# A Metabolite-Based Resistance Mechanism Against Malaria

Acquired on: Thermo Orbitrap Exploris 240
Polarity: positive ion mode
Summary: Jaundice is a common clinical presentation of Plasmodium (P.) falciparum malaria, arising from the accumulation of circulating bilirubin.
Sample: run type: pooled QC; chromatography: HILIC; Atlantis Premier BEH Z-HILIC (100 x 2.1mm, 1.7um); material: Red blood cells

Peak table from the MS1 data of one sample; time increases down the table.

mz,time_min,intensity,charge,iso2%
274.2736,1.41,3.0e5,-,-
391.1493,1.41,2.4e5,-,-
277.1043,1.41,1.9e5,-,-
287.0803,1.41,1.8e5,1,-
261.1304,1.41,1.2e5,-,-
328.2131,1.41,7.5e4,-,-
182.1899,1.43,1.1e5,-,-
217.1042,1.44,4.9e5,-,-
233.0781,1.44,4.1e5,-,-
212.1489,1.44,3.8e5,1,-
284.1870,1.44,3.4e5,1,-
133.0856,1.44,1.3e5,-,-
177.1118,1.44,1.2e5,-,-
452.3937,1.44,1.1e5,-,-
283.1906,1.44,9.0e4,-,-
570.4563,1.44,8.5e4,-,-
114.0659,1.46,3.4e5,-,-
697.2101,1.46,1.7e5,1,30
784.0872,1.46,7.1e4,-,-
261.1111,1.46,6.2e4,-,-
77.1324,1.47,1.3e5,-,-
556.4411,1.47,8.7e4,-,-
288.2163,1.49,1.1e5,-,-
735.2690,1.49,6.7e4,1,-
800.0617,1.49,6.1e4,-,-
186.2212,1.50,4.0e5,1,-
76.0391,1.50,3.3e5,-,-
661.2329,1.50,2.8e5,1,-
819.2900,1.50,2.2e5,1,-
661.1733,1.50,1.8e5,1,-
807.1631,1.50,8.1e4,1,-
682.1672,1.50,7.5e4,-,-
654.1452,1.50,6.3e4,-,-
669.1780,1.52,3.0e5,1,26
698.0896,1.52,1.8e5,-,-
779.1320,1.52,1.6e5,1,-
341.2427,1.52,1.4e5,-,-
68.2426,1.52,1.4e5,-,-
336.3103,1.52,1.3e5,-,-
686.1686,1.52,1.2e5,-,-
154.0451,1.52,1.2e5,-,-
720.2336,1.52,1.2e5,-,-
526.4304,1.52,1.2e5,-,-
803.2955,1.52,1.1e5,1,-
705.2424,1.52,8.1e4,-,-
223.9431,1.52,7.3e4,-,-
61.0105,1.53,2.0e5,-,-
363.1178,1.53,1.9e5,-,-
286.2005,1.53,1.9e5,-,-
394.3522,1.53,1.4e5,-,-
655.2066,1.53,1.2e5,1,-
301.9569,1.53,1.1e5,-,-
674.2165,1.53,8.8e4,-,-
482.1912,1.53,8.0e4,-,-
298.2735,1.53,7.3e4,-,-
260.1851,1.55,5.3e5,-,-
120.0475,1.55,4.4e5,-,-
189.0520,1.55,4.0e5,-,-
480.3437,1.55,4.0e5,-,-
202.1797,1.55,3.7e5,-,-
738.2219,1.55,3.2e5,-,-
316.2110,1.55,2.8e5,-,-
206.1382,1.55,2.7e5,-,-
697.1883,1.55,2.3e5,1,-
77.2441,1.55,1.9e5,-,-
510.3542,1.55,1.8e5,-,-
633.2540,1.55,1.7e5,-,-
62.0183,1.55,1.7e5,-,-
379.1492,1.55,1.6e5,-,-
261.1229,1.55,1.5e5,-,-
331.1281,1.55,1.2e5,-,-
566.3073,1.55,1.1e5,-,-
214.1069,1.55,1.0e5,-,-
664.1588,1.55,9.9e4,-,-
94.0318,1.55,7.8e4,-,-
318.2265,1.55,6.3e4,-,-
171.1375,1.55,6.1e4,-,-
452.3123,1.56,1.9e5,-,-
706.2183,1.56,1.7e5,1,-
675.2114,1.56,1.3e5,1,-
468.3886,1.56,1.1e5,-,-
616.2087,1.58,3.8e5,-,-
690.1083,1.58,1.6e5,-,-
674.1341,1.58,1.1e5,1,-
128.1431,1.58,1.1e5,-,-
660.2125,1.58,1.0e5,-,-
178.1223,1.60,4.5e5,-,-
184.1692,1.60,2.0e5,-,-
682.1674,1.60,7.3e4,-,-
146.1173,1.61,1.1e5,-,-
616.2272,1.61,6.9e4,-,-
319.1218,1.61,6.5e4,-,-
122.0962,1.63,1.1e5,-,-
171.1489,1.64,2.9e5,-,-
194.1171,1.64,1.7e5,-,-
146.1537,1.64,1.7e5,-,-
293.1491,1.64,1.6e5,-,-
150.0546,1.66,4.8e5,-,-
334.2219,1.66,1.1e5,-,-
121.0394,1.66,1.1e5,-,-
183.0759,1.66,6.9e4,-,-
217.1542,1.66,6.6e4,-,-
402.2327,1.66,6.4e4,-,-
102.1275,1.67,4.8e5,-,-
223.1073,1.67,1.2e5,-,-
188.1641,1.69,7.6e4,-,-
651.1442,1.70,4.4e5,1,-
163.0420,1.70,3.3e5,-,-
194.1171,1.70,1.9e5,-,-
835.2852,1.70,1.8e5,1,-
321.0622,1.70,1.2e5,-,-
344.1381,1.70,8.0e4,-,-
337.0360,1.70,7.4e4,-,-
88.1118,1.75,7.6e4,-,-
358.2065,1.80,8.8e4,-,-
168.0698,1.81,9.4e4,-,-
200.0914,1.81,6.7e4,-,-
784.2367,1.83,3.2e5,1,-
212.0721,1.83,1.8e5,1,-
293.1491,1.84,1.8e5,1,-
169.0623,1.84,6.3e4,-,-
111.0914,1.86,2.9e5,-,-
118.1224,1.86,1.3e5,-,-
190.0471,1.86,7.4e4,-,-
783.2334,1.87,5.8e5,-,-
616.2088,1.87,2.0e5,-,-
184.0965,1.87,1.2e5,-,-
177.0770,1.90,1.1e5,-,-
697.2100,1.90,6.4e4,-,-
159.0471,1.93,8.8e4,-,-
266.1383,1.95,1.5e5,-,-
230.0954,1.95,6.7e4,-,-
314.1804,1.97,1.6e5,1,-
791.2420,1.97,7.3e4,1,-
258.1696,1.98,4.0e5,1,-
194.1172,1.98,1.9e5,-,-
114.0659,2.00,2.9e5,-,-
251.0771,2.00,7.1e4,-,-
244.1539,2.03,1.8e5,1,-
160.1078,2.04,1.3e5,-,-
653.1396,2.04,1.2e5,-,-
267.1449,2.07,7.3e4,-,-
97.0758,2.10,2.1e5,-,-
353.0471,2.10,1.2e5,1,-
171.1489,2.12,3.0e5,-,-
194.1171,2.12,2.0e5,-,-
692.1841,2.12,1.1e5,1,-
130.0860,2.13,1.2e5,-,-
298.1855,2.15,1.1e5,-,-
114.0660,2.18,3.1e5,1,-
275.1097,2.18,9.3e4,-,-
270.1543,2.18,7.4e4,-,-
253.1278,2.20,6.4e4,-,-
246.0968,2.21,6.2e4,-,-
347.1231,2.24,2.0e5,1,-
120.0653,2.24,1.0e5,-,-
152.0703,2.26,2.7e5,-,-
194.1172,2.27,2.1e5,-,-
168.0652,2.29,3.1e5,-,-
118.1224,2.29,1.8e5,-,-
198.1597,2.29,1.4e5,1,-
281.1047,2.29,1.1e5,1,32
61.0476,2.35,1.8e5,-,-
377.1450,2.35,1.3e5,1,-
168.0652,2.37,2.4e5,-,-
393.3384,2.37,6.8e4,1,-
233.1573,2.38,2.2e5,1,-
192.1591,2.43,1.1e5,-,-
182.1033,2.46,4.4e5,-,-
200.0849,2.48,2.0e5,-,-
181.0829,2.48,2.0e5,-,-
268.1037,2.49,1.5e5,-,-
208.1329,2.49,1.1e5,-,-
190.0893,2.49,7.7e4,-,-
99.0915,2.49,7.1e4,-,-
728.1889,2.51,1.3e5,1,-
246.2060,2.51,6.2e4,-,-
83.0602,2.52,3.2e5,-,-
172.1329,2.54,2.7e5,-,-
680.4786,2.54,1.2e5,-,-
137.0423,2.57,3.7e5,-,-
137.0416,2.57,3.7e5,-,-
258.9526,2.57,2.4e5,-,-
137.0405,2.57,1.2e5,-,-
663.4522,2.57,7.6e4,-,-
311.0397,2.58,9.9e4,-,-
265.1179,2.58,7.7e4,-,-
254.1594,2.60,1.1e5,-,-
274.9266,2.60,1.0e5,-,-
231.0836,2.60,1.0e5,-,-
137.0517,2.60,8.8e4,-,-
195.1224,2.61,5.0e5,-,-
195.0986,2.61,1.9e5,-,-
209.1016,2.63,2.3e5,-,-
118.0860,2.63,2.0e5,-,-
251.1387,2.63,1.7e5,-,-
274.0810,2.63,1.0e5,-,-
619.1632,2.63,6.5e4,1,-
83.0602,2.65,3.1e5,-,-
118.0609,2.65,6.4e4,-,-
160.0308,2.68,2.0e5,-,-
307.1219,2.68,1.4e5,1,-
375.0088,2.68,9.1e4,-,-
158.1536,2.69,1.6e5,1,-
194.1172,2.69,1.5e5,-,-
277.1042,2.69,8.1e4,-,-
137.0518,2.71,7.3e4,-,-
182.0862,2.71,7.2e4,-,-
137.0492,2.72,3.2e5,-,-
171.1489,2.72,2.9e5,-,-
337.1323,2.72,2.2e5,-,-
94.0649,2.74,3.1e5,1,-
232.1348,2.74,8.3e4,-,-
276.1008,2.75,3.7e5,-,-
83.0601,2.75,3.0e5,1,-
226.1005,2.75,1.9e5,1,-
234.1504,2.75,1.3e5,1,-
124.0391,2.75,1.1e5,-,-
338.1782,2.81,9.0e4,-,-
434.1792,2.81,8.0e4,-,-
349.1578,2.81,7.2e4,-,-
335.1662,2.83,3.5e5,1,24
308.1314,2.83,2.1e5,1,-
335.1422,2.83,1.6e5,1,-
436.1953,2.83,1.5e5,1,-
435.1992,2.83,9.9e4,-,-
334.1459,2.83,7.9e4,-,-
329.0606,2.83,7.2e4,-,-
68.5758,2.85,1.1e5,-,-
307.1350,2.85,1.1e5,-,-
118.0860,2.86,2.3e5,-,-
184.9852,2.88,2.7e5,-,-
88.0755,2.89,1.8e5,-,-
163.1227,2.89,1.5e5,1,-
651.1442,2.91,5.4e5,1,31
68.4644,2.91,3.4e5,-,-
616.2081,2.91,6.4e4,-,-
412.2088,2.92,6.4e4,-,-
172.1329,2.94,3.3e5,-,-
200.0848,2.94,2.5e5,-,-
244.1903,2.94,6.1e4,-,-
76.0391,2.95,2.3e5,-,-
61.0397,2.98,3.2e5,-,-
167.0924,2.98,1.4e5,-,-
247.1543,3.00,7.6e4,-,-
171.1488,3.01,2.7e5,-,-
247.1502,3.01,2.4e5,1,107
195.1223,3.03,4.7e5,-,-
61.0476,3.03,1.7e5,-,-
247.1519,3.05,2.7e5,1,94
863.3144,3.05,9.5e4,-,-
220.1420,3.05,7.0e4,-,-
172.1328,3.06,2.7e5,-,-
276.1800,3.06,2.0e5,-,-
285.0994,3.06,1.4e5,-,-
706.2184,3.06,6.4e4,-,-
118.0860,3.08,2.3e5,-,-
269.1255,3.08,1.9e5,1,-
102.1275,3.08,1.8e5,-,-
493.2799,3.08,6.5e4,-,-
248.1412,3.09,2.1e5,-,-
862.3115,3.09,1.6e5,-,-
76.0391,3.11,2.3e5,-,-
247.1326,3.11,8.7e4,-,-
700.1367,3.11,7.5e4,1,-
245.1280,3.12,1.6e5,-,-
305.1966,3.12,1.6e5,1,-
201.1382,3.12,1.5e5,-,-
184.1441,3.12,1.1e5,-,-
285.1204,3.12,7.4e4,-,-
684.1628,3.14,1.2e5,1,-
707.2386,3.14,7.6e4,-,-
174.1485,3.14,6.5e4,-,-
172.1329,3.15,2.6e5,-,-
420.3312,3.17,6.6e4,-,-
218.1451,3.18,1.9e5,-,-
218.1295,3.18,8.7e4,-,-
240.1016,3.18,8.1e4,-,-
219.1355,3.20,9.3e4,-,-
194.1172,3.22,1.8e5,-,-
76.0391,3.25,2.3e5,-,-
220.1423,3.28,1.7e5,1,-
218.1319,3.28,1.3e5,-,-
375.3210,3.28,1.2e5,-,-
69.0446,3.31,6.9e4,-,-
171.1489,3.32,2.7e5,-,-
218.1328,3.32,1.2e5,-,-
185.1281,3.32,7.5e4,-,-
60.0806,3.34,2.7e5,-,-
194.1172,3.34,1.7e5,-,-
195.1224,3.37,4.4e5,-,-
84.0806,3.37,1.7e5,-,-
61.0476,3.37,1.7e5,-,-
374.3007,3.39,8.2e4,1,-
190.1071,3.45,5.8e5,1,-
148.1137,3.45,3.5e5,-,-
708.5100,3.46,1.2e5,-,-
83.0602,3.49,2.3e5,-,-
231.1699,3.49,1.0e5,-,-
83.0601,3.56,2.4e5,-,-
279.1335,3.57,6.8e4,-,-
237.0462,3.59,6.7e4,-,-
184.9852,3.60,2.8e5,-,-
147.1173,3.62,1.9e5,-,-
105.1037,3.71,4.0e5,-,-
207.2063,3.71,7.0e4,-,-
60.0806,3.73,7.1e4,-,-
276.1007,3.74,6.6e4,-,-
130.0972,3.77,8.6e4,-,-
104.0939,3.77,6.7e4,-,-
146.1173,3.77,6.5e4,-,-
186.1484,3.79,2.1e5,-,-
194.1172,3.79,1.3e5,-,-
104.1212,3.79,1.2e5,-,-
104.0928,3.79,7.4e4,-,-
161.1362,3.88,4.2e5,-,-
194.1172,3.90,1.6e5,-,-
214.1434,3.90,1.2e5,1,-
171.1489,3.94,2.5e5,-,-
61.0476,3.96,1.5e5,-,-
186.1485,3.97,5.2e5,-,-
206.1206,3.97,8.2e4,-,-
101.0595,4.02,2.4e5,1,-
160.1364,4.08,1.0e5,-,-
160.1372,4.10,1.4e5,-,-
83.0602,4.13,2.5e5,-,-
160.1382,4.14,8.3e4,-,-
269.0877,4.17,3.5e5,-,-
375.3211,4.19,2.7e5,1,-
201.9754,4.19,1.6e5,-,-
291.0696,4.19,1.4e5,1,-
307.0435,4.19,1.4e5,1,-
127.0725,4.19,7.2e4,-,-
313.1251,4.19,6.9e4,-,-
198.1485,4.19,6.3e4,-,-
137.0456,4.21,4.2e5,1,-
374.3008,4.21,2.7e5,1,-
651.1445,4.21,2.1e5,1,27
144.9819,4.21,1.7e5,-,-
112.0503,4.21,8.6e4,-,-
152.1180,4.21,6.0e4,-,-
151.1439,4.22,2.6e5,1,-
393.3385,4.22,1.3e5,1,-
259.1226,4.22,7.3e4,-,-
186.1485,4.24,4.7e5,-,-
273.1382,4.24,1.5e5,1,-
388.3164,4.24,6.7e4,-,-
195.1224,4.27,4.6e5,-,-
194.1172,4.28,2.0e5,-,-
287.1538,4.28,8.1e4,1,-
130.1588,4.39,2.4e5,-,-
134.0810,4.41,6.3e4,-,-
184.1077,4.47,6.1e4,-,-
365.1272,4.48,9.9e4,-,-
118.0860,4.55,3.0e5,-,-
239.1486,4.58,5.0e5,-,-
111.0551,4.58,6.1e4,-,-
118.0860,4.59,3.0e5,-,-
194.1172,4.59,1.8e5,-,-
707.4898,4.59,7.7e4,-,-
260.1236,4.59,7.4e4,-,-
60.0443,4.62,5.9e5,-,-
192.1227,4.65,4.1e5,-,-
171.1489,4.65,2.7e5,-,-
100.1118,4.65,1.3e5,-,-
706.2184,4.67,6.8e4,-,-
382.1789,4.67,6.2e4,1,-
190.0122,4.70,3.1e5,-,-
152.0564,4.70,2.5e5,-,-
172.1328,4.72,2.7e5,-,-
166.0812,4.72,1.1e5,-,-
246.0903,4.75,4.7e5,-,-
170.1173,4.76,1.7e5,-,-
281.1491,4.76,1.4e5,-,-
166.0896,4.79,2.8e5,-,-
167.0832,4.79,1.0e5,-,-
172.1100,4.79,9.2e4,-,-
172.1329,4.81,3.3e5,-,-
171.1489,4.81,3.0e5,-,-
198.1600,4.81,7.4e4,-,-
106.0860,4.82,4.8e5,-,-
302.1164,4.82,2.8e5,-,-
100.1118,4.82,1.1e5,-,-
244.1903,4.82,7.1e4,-,-
166.0823,4.84,2.1e5,-,-
787.2741,4.84,1.4e5,1,-
781.2541,4.85,5.4e5,1,12
204.1157,4.85,4.1e5,-,-
173.1094,4.85,3.3e5,-,-
114.0660,4.85,2.8e5,-,-
168.0902,4.85,1.7e5,-,-
204.1611,4.85,6.5e4,-,-
495.3421,4.87,1.2e5,-,-
166.0919,4.87,1.1e5,-,-
387.0843,4.87,9.2e4,-,-
155.0796,4.87,6.5e4,-,-
205.1197,4.88,3.7e5,-,-
149.0594,4.88,2.2e5,-,-
103.0540,4.88,9.4e4,-,-
159.1125,4.88,8.8e4,-,-
